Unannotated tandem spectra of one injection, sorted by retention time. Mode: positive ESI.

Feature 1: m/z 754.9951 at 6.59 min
Mass,I(rel) (%)
104.1110,16.8
184.0738,10.4
459.2455,12.5
460.2495,3.6
496.3368,96.9
497.3397,25.6
498.3443,7.0
518.3175,100.0
519.3221,26.3
520.3250,4.6

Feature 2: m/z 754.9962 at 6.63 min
Mass,I(rel) (%)
104.1100,17.6
184.0743,8.6
459.2465,13.4
460.2488,4.6
496.3358,93.8
497.3408,28.9
498.3419,5.1
518.3187,100.0
519.3221,26.2
520.3218,5.3

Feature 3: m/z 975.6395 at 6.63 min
Mass,I(rel) (%)
104.1108,6.0
184.0740,14.4
478.3275,3.3
496.3366,100.0
497.3389,19.6
498.3447,4.0
518.3195,11.9
519.3239,3.2
522.3480,4.1

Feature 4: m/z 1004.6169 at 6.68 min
Mass,I(rel) (%)
104.1113,9.5
184.0742,33.5
496.3369,100.0
497.3400,21.6
498.3394,3.2
518.3182,15.9
519.3245,4.8
520.3273,4.1
522.3526,32.8
523.3544,7.4

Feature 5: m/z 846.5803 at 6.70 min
Mass,I(rel) (%)
104.1116,20.8
459.2453,25.7
460.2523,4.3
518.3191,100.0
519.3214,24.6
520.3249,4.2

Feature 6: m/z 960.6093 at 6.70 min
Mass,I(rel) (%)
104.1112,9.6
184.0735,13.8
339.2870,22.9
340.2927,6.4
462.2940,13.7
480.3054,60.2
481.3091,17.0
518.3207,6.2
522.3525,100.0
523.3555,28.6

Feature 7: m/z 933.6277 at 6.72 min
Mass,I(rel) (%)
104.1108,6.4
184.0744,11.5
478.3289,3.2
496.3368,100.0
497.3409,25.0
498.3410,4.2

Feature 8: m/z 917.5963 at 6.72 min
Mass,I(rel) (%)
339.2874,56.1
340.2899,19.4
438.2941,57.4
439.2981,11.8
462.2940,35.4
480.3068,100.0
481.3063,20.3
482.3614,14.6
522.3483,13.7
544.3334,13.7

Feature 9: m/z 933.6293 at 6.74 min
Mass,I(rel) (%)
104.1120,10.0
184.0747,15.0
478.3234,5.0
496.2751,6.4
496.3387,100.0
497.3389,29.8
522.3520,34.8
523.3568,11.8
544.3370,11.7

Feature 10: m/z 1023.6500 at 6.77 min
Mass,I(rel) (%)
104.1120,24.3
184.0761,17.9
496.3370,26.5
497.3420,23.8
498.3428,15.9
522.3540,57.6
523.3605,25.0
524.3636,12.6
544.3377,100.0
545.3391,30.0

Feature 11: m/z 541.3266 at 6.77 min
Mass,I(rel) (%)
86.1017,3.2
104.1113,48.5
146.9835,7.2
184.0742,4.9
485.2615,100.0
486.2629,7.3

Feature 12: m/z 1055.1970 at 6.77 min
Mass,I(rel) (%)
480.3056,20.7
496.3314,12.8
522.3530,87.1
523.3535,19.8
524.3619,7.5
532.3245,7.3
544.3360,100.0
545.3359,24.7
546.3373,12.3
1053.6931,10.6

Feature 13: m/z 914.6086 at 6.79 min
Mass,I(rel) (%)
104.1109,16.8
339.2916,5.5
480.3003,4.8
480.3487,9.3
485.2642,18.2
518.3159,7.0
522.3522,11.3
544.3376,100.0
545.3361,22.3
546.3416,3.8

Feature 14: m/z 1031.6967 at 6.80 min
Mass,I(rel) (%)
104.1125,21.4
184.0751,23.9
497.3495,7.5
510.3587,21.4
511.3578,16.2
518.3195,22.3
522.3537,100.0
523.3584,27.9
544.3362,47.1
545.3447,7.7

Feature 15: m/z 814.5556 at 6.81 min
Mass,I(rel) (%)
104.1095,26.9
184.0755,11.2
459.2446,29.5
460.2534,9.6
485.2667,4.0
518.3182,100.0
519.3228,22.9
520.3290,3.5
544.3374,14.1

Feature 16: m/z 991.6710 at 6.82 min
Mass,I(rel) (%)
104.1110,20.8
184.0769,11.9
496.3338,26.0
497.3406,10.7
510.3537,12.3
522.3525,100.0
523.3568,36.6
524.3561,8.1
544.3408,11.6
545.3420,6.6

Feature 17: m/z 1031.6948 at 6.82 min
Mass,I(rel) (%)
104.1113,31.3
184.0734,32.8
496.3361,13.6
510.3496,27.9
511.3482,12.7
518.3138,19.3
522.3498,100.0
523.3600,36.5
544.3332,55.7
545.3419,17.3

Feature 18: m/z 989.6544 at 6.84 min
Mass,I(rel) (%)
104.1104,8.0
184.0729,11.9
496.3391,8.8
504.3454,4.3
518.3186,4.3
522.3520,100.0
523.3541,25.9
524.3648,7.4
544.3330,4.1

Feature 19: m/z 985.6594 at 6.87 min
Mass,I(rel) (%)
104.1102,13.3
184.0741,10.9
496.3361,6.6
504.3401,4.7
510.3474,7.5
518.3160,12.3
522.3506,100.0
523.3572,33.5
524.3624,5.7
544.3349,5.8

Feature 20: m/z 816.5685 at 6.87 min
Mass,I(rel) (%)
104.1102,48.2
184.0737,14.0
459.2502,35.9
485.2634,30.8
486.2667,8.6
518.3187,100.0
519.3307,18.6
532.3288,8.3
544.3353,87.3
545.3351,36.6

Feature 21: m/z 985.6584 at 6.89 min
Mass,I(rel) (%)
104.1119,14.5
184.0788,18.1
496.3402,16.8
497.3383,10.7
510.3507,48.3
511.3567,12.4
522.3556,100.0
523.3549,27.6
532.3311,29.5
548.3675,11.5

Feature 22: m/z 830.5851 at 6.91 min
Mass,I(rel) (%)
104.1111,30.2
471.2837,5.2
473.2607,31.5
474.2657,7.8
530.3541,11.9
531.3595,4.6
532.3332,100.0
533.3378,28.6
534.3408,7.2

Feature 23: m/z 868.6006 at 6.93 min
Mass,I(rel) (%)
104.1111,16.6
511.2764,18.7
512.2862,4.5
570.3510,100.0
571.3565,28.2
572.3566,4.9

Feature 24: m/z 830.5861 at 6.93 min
Mass,I(rel) (%)
104.1115,38.7
471.2849,5.3
473.2615,32.1
474.2670,6.1
530.3517,13.0
531.3552,7.0
532.3351,100.0
533.3400,33.2
534.3459,3.4

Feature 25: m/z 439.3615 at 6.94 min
Mass,I(rel) (%)
112.0924,20.1
114.1065,15.6
115.0903,15.0
116.0733,48.2
130.1016,22.5
158.0940,93.1
175.1180,100.0
380.3141,22.4
422.3331,21.2
439.3595,95.4

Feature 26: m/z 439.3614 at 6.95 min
Mass,I(rel) (%)
112.0903,20.5
114.1052,17.6
116.0744,74.7
121.1059,15.9
130.1004,26.1
158.0948,100.0
175.1205,95.4
266.2843,16.0
380.3133,31.4
439.3621,55.4

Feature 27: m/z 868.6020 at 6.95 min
Mass,I(rel) (%)
104.1107,24.3
511.2794,21.1
512.2787,4.6
544.3387,6.0
546.3461,4.3
568.3324,3.3
570.3506,100.0
571.3489,25.2
572.3618,7.4

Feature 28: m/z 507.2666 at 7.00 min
Mass,I(rel) (%)
86.1041,8.3
104.1108,32.2
125.0033,10.5
176.9955,6.6
184.0742,100.0
185.0774,3.0
195.0050,16.8
313.2758,3.6
327.2933,3.9
337.2759,5.4

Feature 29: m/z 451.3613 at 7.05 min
Mass,I(rel) (%)
95.0915,18.0
113.0063,22.7
130.0905,16.2
169.0298,16.7
172.1098,100.0
280.2986,52.3
281.2993,20.6
337.2747,18.4
434.3323,28.4
451.3600,51.8

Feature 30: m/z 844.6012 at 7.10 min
Mass,I(rel) (%)
104.1099,5.0
146.9859,11.3
341.3060,3.7
487.2757,37.3
488.2838,12.3
546.3521,100.0
547.3557,27.0
548.3547,4.6

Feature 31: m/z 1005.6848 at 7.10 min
Mass,I(rel) (%)
184.0752,92.6
185.0767,5.7
341.3074,4.1
482.3192,3.1
524.3693,100.0
525.3718,28.1
526.3694,4.0
546.3494,9.0
547.3569,3.5

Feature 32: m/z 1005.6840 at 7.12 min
Mass,I(rel) (%)
184.0743,54.1
185.0773,3.1
341.3037,3.1
482.3219,4.9
524.3691,100.0
525.3708,26.6
526.2876,3.0
526.3742,4.3

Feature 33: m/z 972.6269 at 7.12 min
Mass,I(rel) (%)
184.0739,100.0
341.3028,6.7
448.3434,5.2
482.3205,9.9
496.3289,5.1
504.3036,10.7
522.3508,4.9
524.3712,61.7
525.3729,22.3
546.3461,7.8

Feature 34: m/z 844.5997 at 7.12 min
Mass,I(rel) (%)
146.9846,13.0
341.3061,5.7
482.3291,3.4
487.2769,28.6
488.2734,9.6
546.3536,100.0
547.3574,32.4
548.3586,3.4

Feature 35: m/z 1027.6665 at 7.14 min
Mass,I(rel) (%)
104.1116,12.1
184.0724,8.3
482.3212,11.8
504.3034,12.7
524.3738,9.2
544.3361,15.4
546.3502,100.0
547.3519,23.0
548.2979,8.1
548.3692,26.2

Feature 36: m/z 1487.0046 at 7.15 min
Mass,I(rel) (%)
482.3217,11.2
522.3527,8.2
524.3673,100.0
525.3694,29.1
526.3691,10.0
963.6427,16.8
964.6747,4.6
1005.6887,20.0
1006.6907,19.1
1007.6900,6.0

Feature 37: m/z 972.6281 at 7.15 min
Mass,I(rel) (%)
184.0717,43.7
341.3058,15.8
464.3146,18.4
482.3198,76.7
483.3220,22.6
496.3387,12.2
504.3003,100.0
505.3092,20.3
524.3665,51.0
525.3673,17.2

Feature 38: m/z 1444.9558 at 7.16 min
Mass,I(rel) (%)
482.3220,59.9
483.3243,14.2
484.3270,3.1
963.6379,100.0
964.6398,54.3
965.6472,15.0
966.6404,3.2
1444.9619,6.3

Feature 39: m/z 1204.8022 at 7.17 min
Mass,I(rel) (%)
482.3226,100.0
483.3248,22.9
484.3327,6.3
504.2989,3.2
963.6393,29.6
964.6461,15.9
965.6487,3.6

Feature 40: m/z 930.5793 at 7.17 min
Mass,I(rel) (%)
184.0770,20.9
216.0616,6.7
310.3110,4.8
341.3029,66.5
342.3062,22.3
421.2720,7.7
464.3105,26.5
482.3224,100.0
483.3225,29.2
524.3655,25.9

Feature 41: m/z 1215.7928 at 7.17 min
Mass,I(rel) (%)
482.3236,100.0
483.3261,27.7
484.3166,13.2
504.3065,36.7
505.3118,18.3
506.3158,6.4
546.3527,8.0
963.6577,14.2
985.6263,18.8
986.6169,10.5

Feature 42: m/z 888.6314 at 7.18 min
Mass,I(rel) (%)
216.0623,12.7
341.2997,51.7
342.3080,14.9
464.3075,23.6
482.3226,100.0
483.3247,27.9
484.3320,6.5
487.2770,9.0
546.3516,31.2
547.3543,9.7

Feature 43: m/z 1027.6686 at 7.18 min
Mass,I(rel) (%)
104.1124,9.8
487.2751,5.0
504.2992,4.4
524.3662,14.3
525.3685,4.0
546.3515,100.0
547.3553,25.6
548.2957,5.1
548.3560,5.1

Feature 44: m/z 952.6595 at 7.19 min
Mass,I(rel) (%)
104.1115,20.9
487.2756,9.4
504.3023,13.1
505.3106,3.0
524.3708,5.3
546.3501,100.0
547.3531,21.9
548.3619,5.5

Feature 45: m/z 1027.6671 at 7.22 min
Mass,I(rel) (%)
104.1099,5.7
487.2648,3.4
524.3676,15.6
546.2556,4.5
546.3525,100.0
547.3549,29.5
548.3565,3.7

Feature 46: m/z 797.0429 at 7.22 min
Mass,I(rel) (%)
104.1109,14.9
184.0738,7.2
487.2774,7.3
506.3565,3.4
524.3687,95.4
525.3715,27.8
526.3735,5.3
546.3500,100.0
547.3557,31.4
548.3586,6.1

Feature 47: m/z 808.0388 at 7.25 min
Mass,I(rel) (%)
104.1103,23.6
184.0703,8.4
487.2790,11.2
524.3665,14.1
546.3478,100.0
547.3530,28.1
548.3579,4.6

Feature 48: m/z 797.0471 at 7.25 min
Mass,I(rel) (%)
104.1117,19.9
184.0721,14.8
487.2796,9.0
524.3680,92.4
525.3717,25.1
526.3679,5.2
546.3495,100.0
547.3533,29.4
548.3517,9.1

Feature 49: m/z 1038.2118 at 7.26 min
Mass,I(rel) (%)
508.3398,7.9
524.3680,100.0
525.3655,29.6
526.3120,5.0
526.3679,10.9
527.3823,4.4
546.2812,3.9
546.3505,54.9
547.3531,26.9
548.3500,6.5

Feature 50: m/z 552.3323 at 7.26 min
Mass,I(rel) (%)
104.1110,13.6
184.0744,100.0
283.9667,4.6
285.9587,3.8
300.0162,4.0
462.2666,4.2
506.3570,11.8
524.3639,14.4
525.3722,5.5
550.3852,4.3

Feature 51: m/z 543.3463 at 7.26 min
Mass,I(rel) (%)
104.1107,36.7
146.9837,6.2
341.3010,3.3
487.2761,100.0
488.2791,7.9

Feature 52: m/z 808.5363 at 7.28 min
Mass,I(rel) (%)
104.1086,11.7
184.0744,10.3
487.2816,12.9
506.3718,4.1
524.3721,29.2
525.3809,7.4
526.3871,4.2
546.3481,100.0
547.3509,32.0
548.3517,11.5

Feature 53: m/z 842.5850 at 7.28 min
Mass,I(rel) (%)
104.1114,16.8
487.2751,22.7
488.2814,5.8
546.3506,100.0
547.3530,24.5
548.3573,5.5

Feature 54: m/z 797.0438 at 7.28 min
Mass,I(rel) (%)
104.1098,21.4
184.0742,5.7
487.2891,12.1
508.2943,3.9
524.3672,100.0
525.3689,16.6
526.3813,9.3
546.3484,87.1
547.3555,29.8
548.3510,5.8

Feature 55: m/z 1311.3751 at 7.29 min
Mass,I(rel) (%)
524.2941,4.3
524.3695,100.0
525.3698,32.7
526.3724,7.4
546.3542,13.5
786.6110,3.6
787.5988,4.1
1047.7262,16.5
1048.7521,12.9
1049.7599,4.8

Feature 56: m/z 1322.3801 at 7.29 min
Mass,I(rel) (%)
104.1046,6.1
524.3698,100.0
525.3677,9.6
526.3763,13.7
546.3562,25.7
1047.7307,11.5
1048.7581,4.8
1069.7090,5.1
1070.7804,4.7
1072.6755,4.4

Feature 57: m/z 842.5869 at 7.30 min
Mass,I(rel) (%)
104.1112,18.4
487.2754,26.0
488.2792,6.4
546.3489,100.0
547.3531,24.6
548.3560,4.3

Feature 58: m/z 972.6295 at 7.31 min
Mass,I(rel) (%)
482.3210,5.8
504.2998,11.7
506.3492,5.0
524.3656,100.0
525.3723,36.8
526.3093,30.1
526.3707,6.6
527.3099,11.0
546.3538,23.5
547.3549,6.7

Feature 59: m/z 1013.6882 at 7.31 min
Mass,I(rel) (%)
104.1138,18.9
184.0721,12.0
341.3080,14.5
504.3060,13.3
524.3678,67.6
525.3675,27.9
546.3456,100.0
547.3500,30.6
548.2877,19.5
548.3392,11.6

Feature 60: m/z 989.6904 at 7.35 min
Mass,I(rel) (%)
104.1122,4.8
184.0741,7.0
341.3039,3.4
466.3264,33.3
467.3309,11.0
524.3678,100.0
525.3724,24.9
526.3143,5.7
546.3479,3.6

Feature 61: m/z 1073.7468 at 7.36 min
Mass,I(rel) (%)
104.1108,15.9
466.3287,22.3
467.3284,13.9
524.3700,41.8
525.3757,14.2
546.3499,69.9
547.3515,30.6
548.2911,20.1
550.3840,100.0
551.3838,18.5

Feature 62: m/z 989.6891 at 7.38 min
Mass,I(rel) (%)
104.1101,5.5
184.0750,11.0
341.2999,4.7
466.3260,37.8
467.3297,11.3
508.3068,5.6
524.3685,100.0
525.3709,28.5
526.3115,7.5
526.3787,5.7

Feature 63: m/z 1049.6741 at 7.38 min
Mass,I(rel) (%)
184.0746,4.6
341.3073,9.7
508.2983,6.4
524.3687,100.0
525.3727,26.0
526.3102,23.6
526.3719,6.9
527.3125,3.7
546.3483,3.2
1047.7454,5.1

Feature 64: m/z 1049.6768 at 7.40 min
Mass,I(rel) (%)
104.1087,5.0
106.0535,4.4
341.3043,13.3
508.3001,7.1
524.3678,100.0
525.3719,26.6
526.3154,17.5
526.3759,5.7
527.3199,6.2
546.3508,5.3

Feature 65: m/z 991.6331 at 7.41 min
Mass,I(rel) (%)
104.1098,13.4
341.3051,17.4
466.3278,63.0
467.3312,12.9
468.3371,10.1
524.3681,100.0
525.3738,28.5
526.3138,19.8
526.3790,12.8
546.3413,17.9

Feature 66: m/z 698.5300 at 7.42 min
Mass,I(rel) (%)
346.2706,100.0
347.2733,23.9
375.2499,18.2
376.2508,5.4

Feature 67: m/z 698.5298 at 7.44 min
Mass,I(rel) (%)
346.2692,100.0
347.2731,25.8
348.2791,3.6
375.2482,18.1
376.2526,4.7

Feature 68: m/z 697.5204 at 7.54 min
Mass,I(rel) (%)
100.1006,4.2
151.0169,5.0
321.2415,5.0
346.2700,59.4
347.2625,9.2
349.2080,4.3
367.2683,6.1
375.2483,11.4
385.1912,5.2
697.5222,100.0

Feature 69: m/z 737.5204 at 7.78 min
Mass,I(rel) (%)
184.0747,66.4
263.2354,45.1
377.2634,64.7
378.2682,100.0
379.2705,91.5
380.2730,28.4
383.2440,24.0
384.2433,14.0
409.2006,18.0
411.1993,16.8

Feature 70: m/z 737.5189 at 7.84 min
Mass,I(rel) (%)
184.0740,27.6
245.2257,15.6
263.2367,33.2
337.2704,13.7
377.2650,60.2
378.2686,100.0
379.2702,81.4
380.2716,26.1
409.2014,18.8
411.2039,23.1

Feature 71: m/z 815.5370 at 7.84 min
Mass,I(rel) (%)
148.9998,7.6
184.0745,70.2
185.0806,4.7
313.2733,5.7
377.2656,7.2
411.1901,4.0
413.1898,3.3
461.2620,100.0
462.2669,21.5

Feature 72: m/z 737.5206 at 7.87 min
Mass,I(rel) (%)
184.0730,39.0
245.2260,16.5
263.2374,51.5
337.2718,16.2
377.2651,44.6
378.2689,100.0
379.2714,99.1
380.2745,28.6
409.2031,22.5
411.2039,29.1

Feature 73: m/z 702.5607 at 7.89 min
Mass,I(rel) (%)
184.0752,7.9
347.1944,12.1
348.2852,100.0
349.2883,20.2
377.2645,44.7
378.2685,10.0

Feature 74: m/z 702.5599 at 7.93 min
Mass,I(rel) (%)
184.0735,25.5
347.1938,8.8
348.2847,100.0
349.2888,18.1
377.2630,45.1
378.2684,11.4

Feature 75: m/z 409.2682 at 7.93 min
Mass,I(rel) (%)
92.0603,6.5
93.0763,10.7
105.0770,8.7
105.1032,6.9
109.1043,6.8
113.0034,100.0
124.1207,7.4
169.0278,35.0
188.1531,8.0
200.0044,6.5

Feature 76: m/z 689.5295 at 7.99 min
Mass,I(rel) (%)
237.1090,5.3
331.2197,12.0
332.2221,4.0
333.2363,7.6
335.1695,7.1
335.2552,32.8
336.2561,14.7
377.2628,100.0
378.2650,22.5
379.2679,8.0

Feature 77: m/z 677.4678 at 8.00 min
Mass,I(rel) (%)
184.0717,21.5
239.1136,4.6
239.2407,4.3
323.1505,6.2
323.1951,100.0
323.2543,5.2
324.2025,10.8
325.1313,4.7
335.2518,4.9
377.2586,8.3

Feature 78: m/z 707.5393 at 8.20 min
Mass,I(rel) (%)
184.0748,18.0
353.2635,22.8
373.2102,7.3
374.2121,9.5
377.2649,100.0
378.2677,25.2
379.2771,9.2

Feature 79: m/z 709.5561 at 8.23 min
Mass,I(rel) (%)
184.0734,5.0
353.2628,100.0
354.2668,17.3
377.2635,33.9
378.2671,7.6
379.2784,74.5
380.2817,24.0

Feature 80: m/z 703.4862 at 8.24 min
Mass,I(rel) (%)
184.0731,61.8
185.0818,4.6
239.2387,4.5
240.2342,4.2
339.2888,3.7
353.2617,9.4
373.2106,100.0
374.2151,19.5
377.2651,40.4
379.2886,6.9

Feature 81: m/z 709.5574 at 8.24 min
Mass,I(rel) (%)
353.2638,100.0
354.2675,22.1
355.2687,3.0
377.2641,9.1
379.2790,86.4
380.2836,18.4

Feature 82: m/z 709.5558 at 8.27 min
Mass,I(rel) (%)
353.2639,100.0
354.2675,20.2
379.2789,80.8
380.2829,20.4

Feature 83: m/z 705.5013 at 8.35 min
Mass,I(rel) (%)
184.0737,30.2
185.0783,3.2
348.2794,5.4
349.2103,42.5
349.2741,5.6
350.2133,7.4
353.2631,44.1
377.2657,3.7
379.2801,100.0

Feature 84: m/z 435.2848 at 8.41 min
Mass,I(rel) (%)
91.0567,4.7
101.0614,5.9
113.0043,100.0
127.0150,4.7
133.0398,5.1
136.0783,16.6
137.0634,10.0
147.1210,8.3
169.0290,31.3
179.0723,9.0

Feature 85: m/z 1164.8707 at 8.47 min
Mass,I(rel) (%)
184.0708,13.5
194.0003,5.6
749.4797,5.8
804.5499,9.0
805.5560,17.2
806.5882,14.2
808.5797,100.0
809.5841,57.7
810.5856,19.6
811.6018,6.4

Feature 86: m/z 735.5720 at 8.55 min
Mass,I(rel) (%)
184.0746,100.0
185.0796,5.5
379.2808,42.5
380.2845,11.7

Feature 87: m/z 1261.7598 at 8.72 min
Mass,I(rel) (%)
184.0751,3.6
204.0859,18.6
205.0914,3.1
366.1396,100.0
367.1414,23.6
368.1418,4.7
573.5123,3.6

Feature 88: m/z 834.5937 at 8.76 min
Mass,I(rel) (%)
86.1012,16.1
146.9834,79.2
184.0746,100.0
649.5142,30.3
651.5323,41.4
652.5335,14.3
773.5042,21.8
775.5240,42.6
832.5793,28.4
834.5931,60.0

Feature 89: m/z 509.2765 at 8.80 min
Mass,I(rel) (%)
107.0572,5.4
124.9396,10.3
181.0547,5.9
181.0895,6.5
195.1038,6.1
209.0787,6.7
453.2218,6.9
454.2422,6.3
465.1742,5.5
509.2781,100.0

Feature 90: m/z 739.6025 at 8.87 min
Mass,I(rel) (%)
146.9818,20.9
184.0741,39.1
379.2820,29.1
380.2784,7.3
381.2929,100.0
382.2985,13.8
455.2505,7.2
679.4741,7.7
681.4760,7.9
682.4857,8.8

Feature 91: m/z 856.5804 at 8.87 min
Mass,I(rel) (%)
86.1032,16.2
146.9842,40.4
184.0738,14.4
497.2576,14.8
651.5289,15.4
673.5099,65.7
674.5181,20.0
797.5031,91.6
798.5110,41.6
856.5788,100.0

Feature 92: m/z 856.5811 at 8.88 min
Mass,I(rel) (%)
86.1041,18.3
146.9845,49.6
184.0750,35.0
497.2621,19.4
651.5289,17.5
673.5122,94.2
674.5173,39.2
797.5082,82.8
798.5075,33.4
856.5778,100.0

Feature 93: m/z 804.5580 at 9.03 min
Mass,I(rel) (%)
89.0659,7.9
146.9853,22.6
184.0748,100.0
185.0804,9.0
211.0974,6.0
213.1104,6.1
213.1646,6.0
394.2680,6.2
625.5162,10.0
749.5066,9.4

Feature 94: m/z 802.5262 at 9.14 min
Mass,I(rel) (%)
126.0225,13.3
146.9843,11.2
148.0070,8.9
177.1141,7.6
184.0746,100.0
249.1709,8.4
355.2573,9.1
462.2748,8.0
621.4826,9.2
745.4734,6.3

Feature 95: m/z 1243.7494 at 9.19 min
Mass,I(rel) (%)
204.0894,10.7
205.0929,7.3
366.1372,100.0
367.1421,21.5
368.1289,3.5
498.2290,3.7
528.1970,3.4
780.5597,3.5
809.5527,5.7
835.6248,3.4

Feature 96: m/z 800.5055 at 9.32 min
Mass,I(rel) (%)
103.0814,7.4
126.0257,12.7
133.0900,15.6
148.0063,28.7
184.0755,100.0
327.2537,8.4
355.2591,16.0
481.2660,8.6
502.2536,8.4
520.2686,22.2

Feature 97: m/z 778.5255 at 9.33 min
Mass,I(rel) (%)
104.1136,11.3
146.9835,28.1
184.0755,100.0
355.2642,10.2
389.2980,10.5
462.2632,11.5
463.2589,9.3
480.2770,15.7
597.4879,19.2
721.4767,15.9

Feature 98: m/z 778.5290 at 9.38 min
Mass,I(rel) (%)
126.0231,33.7
146.9853,26.8
184.0738,100.0
337.2492,16.7
355.2624,15.1
462.2662,25.2
480.2704,39.4
481.2765,16.1
597.4709,14.8
721.4756,14.0

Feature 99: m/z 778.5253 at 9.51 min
Mass,I(rel) (%)
86.1004,13.0
146.9852,39.1
184.0750,100.0
191.1268,9.5
300.1265,9.5
462.2689,19.7
481.2884,9.8
597.4406,10.8
597.4791,15.9
721.4759,13.3

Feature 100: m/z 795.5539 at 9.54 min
Mass,I(rel) (%)
89.0619,7.1
126.0262,7.6
146.9853,10.0
164.0111,8.7
184.0739,100.0
191.1281,12.4
337.2471,11.1
462.2616,18.8
480.2650,20.8
520.2600,8.0

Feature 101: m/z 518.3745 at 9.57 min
Mass,I(rel) (%)
135.0036,16.0
249.0695,8.9
305.1293,47.6
306.1288,25.5
361.1485,9.7
361.1920,100.0
362.1976,18.9
417.2542,23.6
418.2612,14.8
473.3074,17.3

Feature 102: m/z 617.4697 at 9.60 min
Mass,I(rel) (%)
95.0931,78.1
102.0603,63.8
133.0897,81.9
207.1063,77.2
263.1649,61.0
288.0539,67.6
311.1495,100.0
319.2321,61.9
481.2768,88.6
615.5251,88.6

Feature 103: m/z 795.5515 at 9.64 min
Mass,I(rel) (%)
126.0278,20.7
146.9850,8.7
184.0451,13.0
184.0758,100.0
185.0745,10.6
249.1722,9.9
462.2661,17.0
463.2705,16.9
480.2749,23.9
481.2855,11.9

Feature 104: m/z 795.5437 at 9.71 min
Mass,I(rel) (%)
126.0253,23.2
146.9838,16.3
148.0063,10.4
184.0742,100.0
185.0763,10.1
191.1268,10.3
335.1792,10.5
462.2699,22.1
480.2727,40.4
520.2715,13.9

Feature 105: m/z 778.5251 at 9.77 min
Mass,I(rel) (%)
126.0252,75.1
146.9879,13.3
184.0743,100.0
337.2504,24.1
355.2567,25.3
462.2645,46.2
463.2712,17.5
480.2776,51.9
481.2818,36.6
597.4890,18.3

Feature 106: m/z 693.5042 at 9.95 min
Mass,I(rel) (%)
184.0763,6.5
216.9275,7.1
226.9539,5.7
267.1172,5.9
347.2029,5.4
413.2653,100.0
414.2662,13.3
431.2791,11.9
691.4854,6.0
693.5063,59.5

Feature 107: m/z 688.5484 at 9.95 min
Mass,I(rel) (%)
127.0809,6.8
135.0149,6.7
226.9562,7.3
237.1104,7.7
245.1544,14.7
259.1643,11.2
355.2596,100.0
356.2618,22.9
685.4335,16.1
686.4395,11.3

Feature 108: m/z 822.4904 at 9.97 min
Mass,I(rel) (%)
177.1160,11.2
184.0731,25.1
191.1296,10.8
195.1032,9.7
213.1073,7.6
367.2027,8.3
502.2547,8.9
542.2540,22.2
543.2511,8.8
822.4947,100.0

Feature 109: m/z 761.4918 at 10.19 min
Mass,I(rel) (%)
164.9222,4.8
184.0752,100.0
185.0741,8.7
226.9503,5.4
325.2096,13.8
326.2145,4.6
435.2510,8.0
436.2425,5.0
715.4859,18.9
716.4787,6.4

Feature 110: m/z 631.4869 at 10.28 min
Mass,I(rel) (%)
121.0667,3.4
134.9997,2.7
176.0663,2.4
179.0775,2.4
315.0117,1.8
459.4109,2.5
542.2932,2.6
628.5331,1.9
629.4771,3.7
631.4867,100.0

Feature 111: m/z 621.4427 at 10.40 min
Mass,I(rel) (%)
135.0037,5.0
142.9415,4.9
164.9237,14.4
201.0844,4.9
215.0006,5.1
226.9515,6.7
305.1609,4.5
341.2121,6.9
618.4835,5.5
621.4434,100.0

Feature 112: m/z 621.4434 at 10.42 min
Mass,I(rel) (%)
123.0468,3.0
142.9411,4.2
164.9200,3.2
226.9509,4.1
293.1630,3.4
341.2044,8.6
347.2289,3.1
483.2325,3.0
619.4916,3.1
621.4465,100.0

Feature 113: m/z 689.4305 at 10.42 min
Mass,I(rel) (%)
123.0465,6.5
135.0074,6.2
215.1367,5.8
279.1194,5.8
355.2621,15.8
621.4445,100.0
622.4513,17.9
623.4424,26.6
686.4411,10.5
687.4297,8.4

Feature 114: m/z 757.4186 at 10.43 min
Mass,I(rel) (%)
125.0011,10.5
184.0743,100.0
226.9480,11.0
271.1499,8.8
314.9956,8.6
385.2307,7.1
493.2334,7.2
621.4434,55.2
622.4472,22.3
623.4672,8.7

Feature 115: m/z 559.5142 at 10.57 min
Mass,I(rel) (%)
135.0067,11.9
176.0624,5.4
252.2657,10.8
262.2486,17.5
264.2627,8.2
282.2722,6.1
501.4695,5.5
502.3875,5.1
557.4875,5.7
559.5114,100.0

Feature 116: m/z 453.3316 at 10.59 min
Mass,I(rel) (%)
107.0887,5.5
113.0014,8.6
135.0048,13.5
187.0358,100.0
188.0385,19.7
195.1087,7.7
205.0489,7.3
206.0469,8.3
211.0896,6.7
307.1502,6.3

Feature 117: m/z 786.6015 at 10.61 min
Mass,I(rel) (%)
135.1253,9.6
164.9225,12.2
184.0726,100.0
185.0805,9.6
195.0912,8.0
199.1498,6.6
226.9490,10.7
232.9130,12.6
270.9761,8.5
784.5822,8.3

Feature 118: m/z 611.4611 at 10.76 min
Mass,I(rel) (%)
123.0436,9.8
135.0064,13.6
176.0634,11.5
181.0858,7.4
196.1056,8.6
200.9527,24.2
226.9544,8.9
270.9775,14.6
283.2641,23.5
611.4628,100.0

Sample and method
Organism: Mus musculus
MS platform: maXis 4G
Sample: treatment: taurocholic acid gavage; material: jejunum; extract: methanol-water (7:3)
Study: Bile acids gavage experiment
Accession: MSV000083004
